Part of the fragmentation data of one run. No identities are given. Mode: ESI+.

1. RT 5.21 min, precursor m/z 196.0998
122.057	100
91.050	64
119.046	32
95.038	27
137.060	26
120.047	21
112.033	17
146.063	11
115.050	11
166.066	11
117.058	10
113.039	9
106.077	9
150.050	9
94.052	9
110.100	8
103.052	8
105.077	8
107.081	8
111.038	8
138.053	8
96.046	8

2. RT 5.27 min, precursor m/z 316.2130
299.108	100
130.064	51
99.041	49
158.069	46
118.067	44
119.031	40
123.074	37
121.019	36
314.142	34
133.075	32
102.073	28
258.066	28
146.068	27
123.011	27
145.048	26
93.001	26
284.091	26
110.090	24
159.078	24
126.057	22
211.158	21
93.066	21

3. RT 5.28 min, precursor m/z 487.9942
354.118	100
354.019	91
329.032	84
382.996	79
328.022	68
358.149	65
268.115	64
382.000	63
270.140	62
97.032	54
326.064	51
355.004	49
400.002	48
399.000	47
455.166	46
346.027	45
373.025	44
327.013	42
360.030	41
486.165	38
271.165	36
345.036	35

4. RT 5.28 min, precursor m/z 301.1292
301.127	100
109.071	36
103.053	28
283.100	26
265.095	24
144.077	21
285.106	20
118.064	19
281.149	19
143.067	18
284.051	16
130.058	16
116.055	15
258.141	15
267.146	14
96.069	14
97.995	14
106.023	14
275.086	13
299.140	13
91.049	13
284.112	13

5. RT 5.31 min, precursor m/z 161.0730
120.045	100
103.054	78
104.048	67
91.054	43
90.032	41
100.080	40
102.057	39
98.982	37
92.048	36
89.037	33
128.048	32
93.049	29
115.067	28
130.067	28
121.043	14
59.909	9

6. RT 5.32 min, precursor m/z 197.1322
122.057	100
135.091	75
91.044	41
95.057	41
112.031	30
114.103	27
108.090	26
107.061	22
111.100	22
148.033	22
120.054	21
117.051	20
124.113	20
101.086	20
111.047	19
96.040	18
133.047	18
139.102	18
118.061	17
98.047	16
136.073	16
141.094	16

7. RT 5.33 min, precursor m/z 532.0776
317.132	100
272.087	55
530.235	42
275.095	41
314.106	38
108.046	33
282.047	32
105.029	31
306.117	30
283.100	29
284.144	29
268.104	28
291.046	25
174.045	23
274.122	23
261.125	23
311.084	23
101.012	23
192.130	22
266.118	21
305.115	21
318.152	21

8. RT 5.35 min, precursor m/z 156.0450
128.046	100
129.053	65
130.061	61
102.035	50
98.047	27
89.040	21
103.060	21
110.110	19
105.060	16
115.050	13
99.881	12

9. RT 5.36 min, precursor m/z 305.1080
305.107	100
277.113	52
123.079	9
278.112	9
124.084	6
122.073	5
111.024	5
97.007	5
303.131	4
110.062	4
107.060	3
288.134	2
260.085	2
279.107	2
108.059	2

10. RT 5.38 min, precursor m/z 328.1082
296.085	100
136.065	62
326.139	53
297.081	24
311.175	24
309.077	20
280.098	20
130.069	19
278.064	19
286.014	15
158.050	12
295.086	12
109.069	11
124.071	11
107.030	11
269.108	11
139.108	10
187.085	10
108.053	10
116.067	10
310.108	10
292.088	9

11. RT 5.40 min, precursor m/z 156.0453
102.035	100
128.051	77
130.061	26
95.041	16
127.928	9
106.860	4
119.039	4

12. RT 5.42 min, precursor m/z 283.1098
267.083	100
283.109	100
130.066	99
103.050	46
281.147	40
266.151	28
158.055	17
116.104	17
109.053	16
265.082	15
274.973	15
109.133	14
116.043	14
136.095	14
156.044	13
95.053	12
131.051	12
264.105	12
120.006	12
159.068	12
132.115	11
135.060	11

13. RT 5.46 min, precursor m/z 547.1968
268.099	100
284.106	61
287.140	41
283.106	37
290.115	35
148.065	24
136.058	21
285.085	21
286.091	21
260.108	21
289.124	20
288.151	19
386.182	19
261.123	18
280.112	17
427.061	15
279.137	13
360.031	13
376.115	13
272.099	12
386.075	12
505.177	11

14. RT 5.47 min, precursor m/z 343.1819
341.268	100
325.166	73
110.073	44
109.079	36
341.119	34
283.083	33
118.059	30
311.137	29
121.029	25
285.112	24
124.086	23
279.167	23
319.060	23
142.058	23
111.120	22
282.148	22
135.094	20
293.142	20
98.089	19
277.230	19
294.249	19
309.174	19

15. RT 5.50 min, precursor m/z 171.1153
129.044	100
128.048	86
102.032	61
101.035	50
156.040	44
130.036	39
114.090	29
97.060	24
115.057	17
146.054	12
127.032	10
112.015	9
119.046	9
126.032	7
98.090	6
100.014	5
91.049	5
109.073	5

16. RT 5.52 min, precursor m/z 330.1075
130.065	100
330.106	76
158.064	28
312.154	13
313.124	12
288.077	10
96.068	10
311.141	9
299.115	9
136.081	7
108.086	7
284.134	6
223.090	6
255.104	6
296.128	6
94.023	6
328.109	6
148.079	6
107.063	5
154.053	5
117.059	5
161.109	5

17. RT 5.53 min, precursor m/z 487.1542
261.123	100
268.104	51
107.051	27
136.069	27
262.122	14
354.117	11
355.118	11
113.070	8
175.064	8
137.066	7
263.112	7
129.059	6
357.117	6
324.084	5
354.242	5
260.095	5
353.165	5
415.149	4
280.122	4
333.651	4
358.171	4
98.054	4

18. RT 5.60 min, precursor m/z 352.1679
352.167	100
350.178	8
130.066	7
106.043	7
335.160	6
264.128	6
329.056	5
136.063	5
131.069	5
107.078	4
323.155	4
331.060	4
334.301	4
336.155	4
158.062	4
234.091	4
276.072	4
280.117	4
120.083	4
137.059	4
275.109	4
333.176	4

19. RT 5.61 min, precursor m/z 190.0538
116.047	100
114.090	46
120.075	36
107.053	24
172.039	24
90.037	23
129.049	22
100.024	20
103.058	20
188.075	16
130.059	15
104.039	14
95.038	13
102.040	13
118.039	13
89.035	13
115.050	13
117.044	12
143.069	12
105.067	12
134.051	11
121.067	10

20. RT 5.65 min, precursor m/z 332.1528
330.091	100
299.097	81
130.063	51
316.132	38
315.113	31
123.082	29
167.061	29
313.094	26
133.093	25
302.080	25
304.143	25
108.113	24
147.096	23
107.047	22
285.118	22
97.063	21
132.091	21
301.140	20
314.108	20
317.115	20
103.062	20
110.095	20

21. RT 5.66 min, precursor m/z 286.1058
130.066	100
284.112	48
267.134	34
256.097	26
123.085	21
103.045	21
114.028	20
105.055	20
269.121	19
117.097	17
133.045	17
250.069	16
93.051	15
131.067	15
164.088	15
268.111	15
268.211	14
105.926	14
194.031	14
97.076	13
143.082	13
158.052	13

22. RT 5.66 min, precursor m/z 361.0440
333.059	100
315.053	89
334.072	73
317.046	72
359.143	70
130.062	51
158.063	48
343.260	46
356.050	46
335.069	40
331.077	37
345.151	36
284.115	36
339.121	36
199.062	34
112.069	33
94.055	32
178.069	32
315.181	32
275.184	31
355.138	31
100.072	30

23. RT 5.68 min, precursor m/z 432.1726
282.123	100
300.132	80
396.139	23
301.128	21
261.119	18
324.139	18
430.152	17
283.122	16
130.059	15
262.121	14
115.062	12
289.164	11
286.088	11
366.136	10
228.127	10
308.073	10
401.487	10
342.131	9
343.144	9
263.137	9
284.172	9
287.091	9

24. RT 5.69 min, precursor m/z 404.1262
288.092	100
270.074	98
385.187	57
402.145	29
130.063	26
289.111	26
330.132	20
370.087	17
274.111	16
311.112	16
280.124	14
292.068	14
123.081	13
303.111	13
250.070	13
341.127	12
353.074	12
368.149	11
146.070	11
315.069	11
324.025	11
384.170	11

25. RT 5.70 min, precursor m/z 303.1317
285.124	100
303.131	60
261.120	40
286.125	22
123.077	22
288.090	11
98.056	10
107.043	10
91.052	8
154.057	8
130.156	7
301.131	7
270.078	7
276.151	7
106.095	6
119.051	6
262.166	5
117.068	5
143.066	5
158.053	5
116.059	5
97.035	5

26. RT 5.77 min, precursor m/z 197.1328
100.073	100
124.111	69
197.129	35
98.050	35
154.071	24
109.082	22
141.134	21
122.065	18
107.049	17
97.067	16
169.125	16
180.097	12
126.047	11
61.067	10
139.071	9
115.051	8
108.066	8
106.060	8
153.065	8
110.057	7
138.089	7
123.074	7

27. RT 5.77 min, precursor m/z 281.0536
281.056	100
147.093	89
123.079	83
122.070	36
120.079	25
132.068	20
148.094	17
131.057	14
279.133	11
116.051	10
133.067	9
104.047	8
105.048	5
106.053	5
119.050	5
108.044	4
121.082	4
95.055	4
124.076	4
107.056	4

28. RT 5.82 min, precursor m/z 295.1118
91.049	100
103.053	87
120.077	25
130.060	19
128.055	16
293.156	15
279.085	14
277.095	11
231.116	10
140.049	10
99.008	10
93.052	9
164.092	9
261.182	8
102.039	8
136.034	8
262.110	8
108.080	7
126.073	7
112.019	7
279.182	7
145.100	7

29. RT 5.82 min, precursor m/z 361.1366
361.141	100
333.050	13
359.128	10
296.107	9
130.065	8
343.117	7
299.090	7
342.080	6
345.151	6
108.073	6
122.071	6
112.000	5
124.097	5
302.123	5
118.062	5
116.064	5
272.074	5
282.078	5
181.105	5
285.117	5
315.128	5
332.079	5

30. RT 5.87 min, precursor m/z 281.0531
123.077	100
281.053	96
122.069	39
124.079	7
147.092	6
108.061	5
95.055	5

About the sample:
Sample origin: Bacteria (unidentified marine isolate)
Acquired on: micrOTOF-Q II
Preparation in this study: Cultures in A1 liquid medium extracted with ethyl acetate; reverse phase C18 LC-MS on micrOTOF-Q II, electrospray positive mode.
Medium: A1 liquid medium
Material: bacterial culture extract
Extract: ethyl acetate
Method: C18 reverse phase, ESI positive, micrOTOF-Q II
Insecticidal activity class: C
Title: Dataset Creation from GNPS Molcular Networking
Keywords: Marine, Bacteria
